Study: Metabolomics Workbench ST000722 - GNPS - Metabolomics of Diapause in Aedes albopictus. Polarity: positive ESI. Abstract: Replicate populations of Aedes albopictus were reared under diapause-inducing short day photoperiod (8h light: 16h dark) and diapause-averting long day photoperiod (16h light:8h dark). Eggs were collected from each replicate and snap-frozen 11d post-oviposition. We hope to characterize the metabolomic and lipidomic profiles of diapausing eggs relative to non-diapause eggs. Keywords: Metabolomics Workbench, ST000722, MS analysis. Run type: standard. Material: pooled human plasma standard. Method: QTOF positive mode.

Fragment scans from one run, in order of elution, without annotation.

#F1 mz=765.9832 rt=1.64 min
518.3214 (rel. int. 100)
459.2485 (rel. int. 25)
765.9891 (rel. int. 23)
519.3239 (rel. int. 6)

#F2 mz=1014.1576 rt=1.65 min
518.3191 (rel. int. 100)
1014.1530 (rel. int. 68)
519.3225 (rel. int. 46)
459.2475 (rel. int. 24)
460.2511 (rel. int. 6)

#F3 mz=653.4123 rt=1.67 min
526.3016 (rel. int. 100)
526.7960 (rel. int. 30)
594.2931 (rel. int. 19)
496.3501 (rel. int. 18)
104.1096 (rel. int. 16)
534.2850 (rel. int. 16)
262.0820 (rel. int. 11)
184.0744 (rel. int. 11)
478.2706 (rel. int. 10)
617.3916 (rel. int. 8)
577.1851 (rel. int. 5)

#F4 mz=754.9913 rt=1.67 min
518.3203 (rel. int. 100)
496.3384 (rel. int. 89)
754.9868 (rel. int. 67)
459.2458 (rel. int. 24)
478.3313 (rel. int. 10)
184.0736 (rel. int. 7)
104.1082 (rel. int. 5)
497.3341 (rel. int. 4)

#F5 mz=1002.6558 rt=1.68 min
1002.6533 (rel. int. 100)
991.6731 (rel. int. 20)
496.3371 (rel. int. 6)
992.6721 (rel. int. 3)
518.3182 (rel. int. 3)
510.3517 (rel. int. 1)

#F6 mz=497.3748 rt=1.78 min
184.0730 (rel. int. 100)
479.3318 (rel. int. 78)
185.0759 (rel. int. 44)
104.1076 (rel. int. 28)
314.2769 (rel. int. 10)
105.1108 (rel. int. 10)
124.9999 (rel. int. 9)
495.7607 (rel. int. 7)
86.0976 (rel. int. 6)
420.2587 (rel. int. 5)

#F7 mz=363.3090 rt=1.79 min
195.1217 (rel. int. 100)
303.2138 (rel. int. 97)
346.0175 (rel. int. 73)
251.0466 (rel. int. 58)
281.1803 (rel. int. 47)
328.2586 (rel. int. 43)
242.9805 (rel. int. 38)
133.0844 (rel. int. 33)
251.0575 (rel. int. 24)
302.0295 (rel. int. 18)
89.0622 (rel. int. 17)
346.2677 (rel. int. 17)
346.2793 (rel. int. 17)
345.3345 (rel. int. 13)

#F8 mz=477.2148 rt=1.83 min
435.1698 (rel. int. 100)
477.2207 (rel. int. 94)
229.0014 (rel. int. 54)
183.0419 (rel. int. 25)
165.0321 (rel. int. 18)
379.1019 (rel. int. 10)
117.0099 (rel. int. 8)
417.1714 (rel. int. 7)
441.3724 (rel. int. 6)
314.2795 (rel. int. 6)
434.2305 (rel. int. 6)
147.0231 (rel. int. 5)
459.3459 (rel. int. 4)
379.1191 (rel. int. 4)

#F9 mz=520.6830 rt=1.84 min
184.0726 (rel. int. 100)
461.2535 (rel. int. 78)
502.3277 (rel. int. 33)
104.1075 (rel. int. 22)
460.2480 (rel. int. 18)
496.3475 (rel. int. 6)
504.3402 (rel. int. 6)
518.6826 (rel. int. 5)
86.0976 (rel. int. 4)
146.9815 (rel. int. 4)

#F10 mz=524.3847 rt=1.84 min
184.0738 (rel. int. 100)
506.3503 (rel. int. 75)
185.0768 (rel. int. 47)
186.0779 (rel. int. 32)
104.1077 (rel. int. 23)
105.1102 (rel. int. 10)
341.2964 (rel. int. 6)
125.0001 (rel. int. 5)
522.6984 (rel. int. 5)

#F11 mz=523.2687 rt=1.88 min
184.0739 (rel. int. 100)
505.3493 (rel. int. 71)
185.0772 (rel. int. 34)
104.1083 (rel. int. 24)
125.0004 (rel. int. 7)
340.2942 (rel. int. 7)
105.1109 (rel. int. 7)
521.6959 (rel. int. 6)
86.0977 (rel. int. 5)

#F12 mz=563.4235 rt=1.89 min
563.4285 (rel. int. 100)
339.2513 (rel. int. 23)
504.2397 (rel. int. 2)
283.1873 (rel. int. 1)

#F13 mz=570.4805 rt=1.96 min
371.2281 (rel. int. 100)
133.0860 (rel. int. 23)
553.4294 (rel. int. 17)
177.1120 (rel. int. 14)
89.0611 (rel. int. 10)
511.2785 (rel. int. 8)
327.2007 (rel. int. 5)

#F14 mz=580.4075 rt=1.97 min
522.3541 (rel. int. 100)
580.4024 (rel. int. 26)
184.0726 (rel. int. 10)
504.3430 (rel. int. 6)

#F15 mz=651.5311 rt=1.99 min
651.5294 (rel. int. 100)
59.0629 (rel. int. 8)
595.2531 (rel. int. 6)
184.0736 (rel. int. 3)
219.1749 (rel. int. 2)
522.3437 (rel. int. 2)
539.1986 (rel. int. 1)
633.4173 (rel. int. 1)
533.3513 (rel. int. 1)
615.1818 (rel. int. 1)
593.4748 (rel. int. 1)
522.3718 (rel. int. 1)
503.3020 (rel. int. 1)
649.4796 (rel. int. 1)

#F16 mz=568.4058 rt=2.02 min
510.3539 (rel. int. 100)
568.4078 (rel. int. 16)
184.0730 (rel. int. 10)
492.3443 (rel. int. 6)

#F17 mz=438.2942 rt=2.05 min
239.1493 (rel. int. 100)
438.2936 (rel. int. 64)
421.3526 (rel. int. 48)
133.0863 (rel. int. 20)
266.2834 (rel. int. 13)
89.0612 (rel. int. 12)
420.2872 (rel. int. 10)
284.2979 (rel. int. 8)
177.1107 (rel. int. 8)

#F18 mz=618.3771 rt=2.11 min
618.3753 (rel. int. 100)
88.1132 (rel. int. 21)
531.2722 (rel. int. 4)
616.3956 (rel. int. 1)
119.0863 (rel. int. 1)

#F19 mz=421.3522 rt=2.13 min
421.3476 (rel. int. 100)
403.3629 (rel. int. 28)
239.1481 (rel. int. 28)
326.0414 (rel. int. 26)
300.9821 (rel. int. 12)
177.1090 (rel. int. 11)
320.2037 (rel. int. 10)
89.0606 (rel. int. 8)
133.0834 (rel. int. 7)
361.1623 (rel. int. 7)
130.0684 (rel. int. 6)
314.0009 (rel. int. 3)

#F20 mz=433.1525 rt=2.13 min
433.1534 (rel. int. 100)
377.0917 (rel. int. 19)
321.0300 (rel. int. 10)
335.1784 (rel. int. 9)
279.1152 (rel. int. 7)
223.0517 (rel. int. 6)
244.9973 (rel. int. 6)
147.1161 (rel. int. 5)
271.2048 (rel. int. 5)
215.1432 (rel. int. 3)
57.0719 (rel. int. 1)
159.0798 (rel. int. 1)
213.1649 (rel. int. 1)
147.0202 (rel. int. 1)

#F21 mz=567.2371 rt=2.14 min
567.2349 (rel. int. 100)
59.0622 (rel. int. 11)
549.4528 (rel. int. 3)
509.3682 (rel. int. 3)
531.4335 (rel. int. 2)
532.4376 (rel. int. 2)
526.2273 (rel. int. 2)
509.3877 (rel. int. 2)
507.2775 (rel. int. 2)
507.2187 (rel. int. 1)
489.3182 (rel. int. 1)
271.0875 (rel. int. 1)
137.1292 (rel. int. 1)
104.1030 (rel. int. 1)

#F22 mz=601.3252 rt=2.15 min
601.3264 (rel. int. 100)
71.0623 (rel. int. 13)
345.2127 (rel. int. 2)
531.2728 (rel. int. 2)
184.0823 (rel. int. 1)
541.1555 (rel. int. 1)

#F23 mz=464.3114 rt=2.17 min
464.3154 (rel. int. 100)
292.2963 (rel. int. 21)
446.3069 (rel. int. 13)
447.3405 (rel. int. 12)
310.3073 (rel. int. 11)
171.1352 (rel. int. 10)
429.3354 (rel. int. 9)
282.0492 (rel. int. 8)
446.1171 (rel. int. 7)
281.0529 (rel. int. 5)
447.1082 (rel. int. 3)
223.1744 (rel. int. 3)
390.2737 (rel. int. 3)
372.0958 (rel. int. 3)

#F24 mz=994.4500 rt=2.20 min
489.2149 (rel. int. 100)
994.4469 (rel. int. 59)
433.1507 (rel. int. 58)
506.2414 (rel. int. 43)
377.0912 (rel. int. 19)
865.2990 (rel. int. 17)
921.3724 (rel. int. 14)
977.4169 (rel. int. 13)
977.4470 (rel. int. 5)

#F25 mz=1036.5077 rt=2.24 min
531.2723 (rel. int. 100)
1036.5049 (rel. int. 68)
548.2985 (rel. int. 50)
506.3720 (rel. int. 9)
548.2604 (rel. int. 9)
397.1948 (rel. int. 7)
562.3212 (rel. int. 6)
506.3571 (rel. int. 6)
546.3488 (rel. int. 5)
547.2511 (rel. int. 5)
119.0864 (rel. int. 4)

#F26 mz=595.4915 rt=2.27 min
577.4799 (rel. int. 100)
595.4841 (rel. int. 84)
559.4741 (rel. int. 38)
435.3490 (rel. int. 13)
391.3528 (rel. int. 12)
279.2329 (rel. int. 8)
578.4914 (rel. int. 8)
421.3665 (rel. int. 8)
560.4825 (rel. int. 7)
317.1166 (rel. int. 7)
541.4558 (rel. int. 7)
405.3769 (rel. int. 6)
560.4634 (rel. int. 6)
429.3741 (rel. int. 4)

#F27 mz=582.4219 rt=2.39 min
524.3701 (rel. int. 100)
582.4211 (rel. int. 17)
184.0733 (rel. int. 13)
506.3590 (rel. int. 5)

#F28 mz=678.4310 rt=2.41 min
678.4407 (rel. int. 100)
184.0722 (rel. int. 16)
618.1773 (rel. int. 14)
661.4305 (rel. int. 2)
660.4238 (rel. int. 2)
660.4484 (rel. int. 1)
617.1673 (rel. int. 1)
620.4933 (rel. int. 1)
619.3144 (rel. int. 1)
640.4628 (rel. int. 1)

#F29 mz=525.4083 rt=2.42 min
184.0733 (rel. int. 100)
507.3643 (rel. int. 79)
185.0761 (rel. int. 39)
104.1077 (rel. int. 24)
342.3077 (rel. int. 9)
124.9996 (rel. int. 8)
105.1107 (rel. int. 7)
523.7032 (rel. int. 7)
448.2861 (rel. int. 5)
86.0977 (rel. int. 4)

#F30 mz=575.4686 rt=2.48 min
575.4650 (rel. int. 100)
557.4572 (rel. int. 42)
403.3578 (rel. int. 11)
279.1581 (rel. int. 11)
280.1642 (rel. int. 10)
487.2784 (rel. int. 9)
149.0251 (rel. int. 9)
205.0856 (rel. int. 8)
461.3548 (rel. int. 6)
539.4530 (rel. int. 5)
546.3438 (rel. int. 5)
539.4359 (rel. int. 5)
417.3770 (rel. int. 5)
413.3350 (rel. int. 4)

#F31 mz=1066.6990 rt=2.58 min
1066.7113 (rel. int. 100)
546.3537 (rel. int. 11)
547.3491 (rel. int. 2)
805.0203 (rel. int. 1)
524.3656 (rel. int. 1)
548.3535 (rel. int. 1)
562.3298 (rel. int. 1)
429.3745 (rel. int. 1)
1048.7281 (rel. int. 1)
1043.6288 (rel. int. 1)
637.3083 (rel. int. 1)
805.5176 (rel. int. 1)
538.3809 (rel. int. 1)
430.3857 (rel. int. 1)

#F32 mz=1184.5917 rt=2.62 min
531.2740 (rel. int. 100)
547.3554 (rel. int. 33)
546.3524 (rel. int. 26)
548.3580 (rel. int. 18)
548.3010 (rel. int. 11)
397.2007 (rel. int. 5)
637.3024 (rel. int. 4)

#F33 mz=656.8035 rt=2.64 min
639.3100 (rel. int. 100)
583.2462 (rel. int. 37)
637.3029 (rel. int. 35)
640.3118 (rel. int. 17)
656.8073 (rel. int. 12)
581.2426 (rel. int. 12)
582.2435 (rel. int. 9)
527.1858 (rel. int. 8)
638.3027 (rel. int. 5)

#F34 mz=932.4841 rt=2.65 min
637.3065 (rel. int. 100)
654.3304 (rel. int. 43)
581.2421 (rel. int. 15)
932.4835 (rel. int. 12)

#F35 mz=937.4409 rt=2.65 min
659.2867 (rel. int. 100)
937.4367 (rel. int. 90)
301.1411 (rel. int. 43)

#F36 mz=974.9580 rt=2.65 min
637.3045 (rel. int. 100)
659.2854 (rel. int. 69)
974.9562 (rel. int. 65)
654.3292 (rel. int. 20)
638.3028 (rel. int. 16)
581.2377 (rel. int. 14)
660.2882 (rel. int. 7)
639.3148 (rel. int. 7)

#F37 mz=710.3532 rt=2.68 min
637.3015 (rel. int. 100)
581.2413 (rel. int. 37)
74.0983 (rel. int. 14)

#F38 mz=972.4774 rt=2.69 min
637.3045 (rel. int. 100)
654.3312 (rel. int. 43)
972.4803 (rel. int. 27)
581.2427 (rel. int. 19)
638.3105 (rel. int. 17)
655.3345 (rel. int. 5)

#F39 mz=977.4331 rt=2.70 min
659.2869 (rel. int. 100)
977.4362 (rel. int. 79)
660.2886 (rel. int. 10)

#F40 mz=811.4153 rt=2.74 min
811.4189 (rel. int. 100)
175.1189 (rel. int. 88)

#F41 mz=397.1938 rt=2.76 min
119.0852 (rel. int. 100)
263.1284 (rel. int. 59)
133.0642 (rel. int. 18)
207.1046 (rel. int. 12)
315.2341 (rel. int. 11)
135.0791 (rel. int. 8)
281.2479 (rel. int. 7)
337.2800 (rel. int. 6)
199.1109 (rel. int. 5)
117.0671 (rel. int. 5)
149.0284 (rel. int. 4)
107.0845 (rel. int. 4)
209.0752 (rel. int. 4)

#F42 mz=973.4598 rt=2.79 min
638.3076 (rel. int. 100)
637.3022 (rel. int. 88)
639.3085 (rel. int. 32)
654.3320 (rel. int. 30)
695.3537 (rel. int. 23)
581.2556 (rel. int. 13)
973.4517 (rel. int. 13)
655.3294 (rel. int. 11)
659.2962 (rel. int. 10)
553.2700 (rel. int. 10)
637.3423 (rel. int. 9)
655.3565 (rel. int. 9)
337.2969 (rel. int. 8)
337.0953 (rel. int. 8)

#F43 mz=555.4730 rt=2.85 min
555.4675 (rel. int. 100)
59.0628 (rel. int. 15)
355.0721 (rel. int. 6)
372.1049 (rel. int. 6)
371.1068 (rel. int. 6)
537.4305 (rel. int. 5)
282.0535 (rel. int. 3)
519.4714 (rel. int. 2)
372.0935 (rel. int. 2)
538.1537 (rel. int. 2)
281.0641 (rel. int. 2)
356.0680 (rel. int. 2)
356.0813 (rel. int. 2)
497.3466 (rel. int. 2)

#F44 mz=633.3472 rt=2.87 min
633.3451 (rel. int. 100)
59.0633 (rel. int. 13)
616.1865 (rel. int. 10)
498.1396 (rel. int. 5)
573.3555 (rel. int. 4)
355.2815 (rel. int. 4)
103.0886 (rel. int. 3)
571.1553 (rel. int. 3)
102.1301 (rel. int. 3)
615.4597 (rel. int. 3)
615.1463 (rel. int. 2)
355.1971 (rel. int. 1)
631.5370 (rel. int. 1)
525.1873 (rel. int. 1)

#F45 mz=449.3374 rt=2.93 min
59.0617 (rel. int. 100)
431.3542 (rel. int. 47)

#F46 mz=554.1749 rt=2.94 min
371.1020 (rel. int. 100)
355.0701 (rel. int. 62)
554.1716 (rel. int. 27)
223.0623 (rel. int. 25)
281.0501 (rel. int. 19)
266.9997 (rel. int. 17)
537.1495 (rel. int. 11)
207.0329 (rel. int. 8)
297.0830 (rel. int. 6)
519.1404 (rel. int. 5)

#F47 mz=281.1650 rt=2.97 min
151.0272 (rel. int. 100)
150.0252 (rel. int. 83)
149.0239 (rel. int. 56)
281.1630 (rel. int. 34)
207.0900 (rel. int. 21)
206.0867 (rel. int. 13)
205.0884 (rel. int. 6)
123.0366 (rel. int. 5)

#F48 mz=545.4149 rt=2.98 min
545.4135 (rel. int. 100)
435.1708 (rel. int. 45)
229.0026 (rel. int. 17)
183.0410 (rel. int. 7)
379.1085 (rel. int. 5)
295.2232 (rel. int. 4)
527.4228 (rel. int. 2)
321.2428 (rel. int. 2)
527.3958 (rel. int. 2)

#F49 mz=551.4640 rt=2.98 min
551.4602 (rel. int. 100)
533.4583 (rel. int. 74)
533.4381 (rel. int. 32)
534.2821 (rel. int. 20)
515.4380 (rel. int. 15)
534.2607 (rel. int. 13)
371.2250 (rel. int. 9)
184.0774 (rel. int. 9)
491.2694 (rel. int. 9)
491.3445 (rel. int. 9)
407.3189 (rel. int. 8)
353.2818 (rel. int. 7)
59.0650 (rel. int. 7)
497.4232 (rel. int. 6)

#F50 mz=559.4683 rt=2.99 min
559.4701 (rel. int. 100)
376.1044 (rel. int. 7)
358.0750 (rel. int. 5)
375.0990 (rel. int. 4)
360.0638 (rel. int. 4)
542.3591 (rel. int. 3)
523.4501 (rel. int. 3)
542.3443 (rel. int. 3)
59.0634 (rel. int. 3)
359.0700 (rel. int. 3)
541.4515 (rel. int. 3)
541.4754 (rel. int. 3)
225.0653 (rel. int. 2)
417.3713 (rel. int. 2)

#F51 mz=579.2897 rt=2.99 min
301.1381 (rel. int. 100)
579.2982 (rel. int. 23)
59.0621 (rel. int. 7)
561.4879 (rel. int. 5)

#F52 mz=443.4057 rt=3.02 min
443.3996 (rel. int. 100)
389.3713 (rel. int. 92)
425.4041 (rel. int. 80)
407.3920 (rel. int. 68)
408.3612 (rel. int. 27)
407.3739 (rel. int. 27)
323.2225 (rel. int. 22)
59.0647 (rel. int. 20)
249.2264 (rel. int. 15)
407.4117 (rel. int. 15)
309.2098 (rel. int. 13)
309.2744 (rel. int. 13)
283.2740 (rel. int. 12)
153.1314 (rel. int. 12)

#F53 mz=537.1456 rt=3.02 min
371.0987 (rel. int. 100)
355.0710 (rel. int. 75)
281.0513 (rel. int. 32)
223.0607 (rel. int. 28)
403.2094 (rel. int. 26)
207.0357 (rel. int. 14)
269.1424 (rel. int. 14)
481.1587 (rel. int. 12)
266.9982 (rel. int. 10)
267.0122 (rel. int. 9)
104.1072 (rel. int. 9)
371.1317 (rel. int. 8)
282.0471 (rel. int. 7)
59.0626 (rel. int. 4)

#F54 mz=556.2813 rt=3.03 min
373.0999 (rel. int. 100)
357.0697 (rel. int. 71)
371.1006 (rel. int. 33)
539.2510 (rel. int. 24)
355.0683 (rel. int. 21)
372.1036 (rel. int. 20)
223.0629 (rel. int. 20)
356.0712 (rel. int. 15)
283.0503 (rel. int. 14)
539.1531 (rel. int. 13)
225.0613 (rel. int. 12)
281.0546 (rel. int. 12)
268.9967 (rel. int. 11)
556.2757 (rel. int. 10)

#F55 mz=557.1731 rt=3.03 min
374.1020 (rel. int. 100)
373.1013 (rel. int. 65)
557.1722 (rel. int. 60)
358.0680 (rel. int. 57)
372.1036 (rel. int. 57)
357.0685 (rel. int. 39)
540.2565 (rel. int. 32)
356.0671 (rel. int. 28)
540.1423 (rel. int. 18)
223.0650 (rel. int. 17)
283.0522 (rel. int. 16)
224.0626 (rel. int. 14)
268.9948 (rel. int. 13)
355.0742 (rel. int. 12)

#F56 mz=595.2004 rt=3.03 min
595.1996 (rel. int. 100)
578.4796 (rel. int. 32)
560.4623 (rel. int. 28)
59.0622 (rel. int. 18)
560.4838 (rel. int. 17)
577.4772 (rel. int. 12)
542.4614 (rel. int. 12)
317.1159 (rel. int. 11)
559.4573 (rel. int. 7)
559.4817 (rel. int. 6)
317.2442 (rel. int. 6)
406.3899 (rel. int. 5)
436.3468 (rel. int. 4)
392.3622 (rel. int. 4)

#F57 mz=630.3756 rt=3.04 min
630.3776 (rel. int. 100)
531.2720 (rel. int. 51)
100.1127 (rel. int. 12)
263.1259 (rel. int. 7)
307.1226 (rel. int. 5)
119.0869 (rel. int. 5)
397.1912 (rel. int. 4)
397.2320 (rel. int. 4)
133.0654 (rel. int. 4)
235.1485 (rel. int. 3)
411.1997 (rel. int. 2)

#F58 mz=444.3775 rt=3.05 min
444.3807 (rel. int. 100)
59.0625 (rel. int. 27)
408.3857 (rel. int. 20)
427.3770 (rel. int. 8)
381.3851 (rel. int. 7)
409.3572 (rel. int. 6)
381.3670 (rel. int. 6)
185.1199 (rel. int. 5)
255.2268 (rel. int. 3)
427.2220 (rel. int. 3)
363.3554 (rel. int. 3)
149.1329 (rel. int. 2)
88.1066 (rel. int. 1)
427.3350 (rel. int. 1)

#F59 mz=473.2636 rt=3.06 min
473.2646 (rel. int. 100)
59.0631 (rel. int. 13)
88.1139 (rel. int. 6)
420.3851 (rel. int. 3)
413.2621 (rel. int. 2)
301.1414 (rel. int. 1)
456.2873 (rel. int. 1)
413.2312 (rel. int. 1)
88.0770 (rel. int. 1)

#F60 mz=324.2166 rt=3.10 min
149.0217 (rel. int. 100)
279.1597 (rel. int. 81)
205.0821 (rel. int. 54)
242.2522 (rel. int. 46)
289.1516 (rel. int. 22)
205.0885 (rel. int. 19)
99.0460 (rel. int. 10)
59.0589 (rel. int. 8)
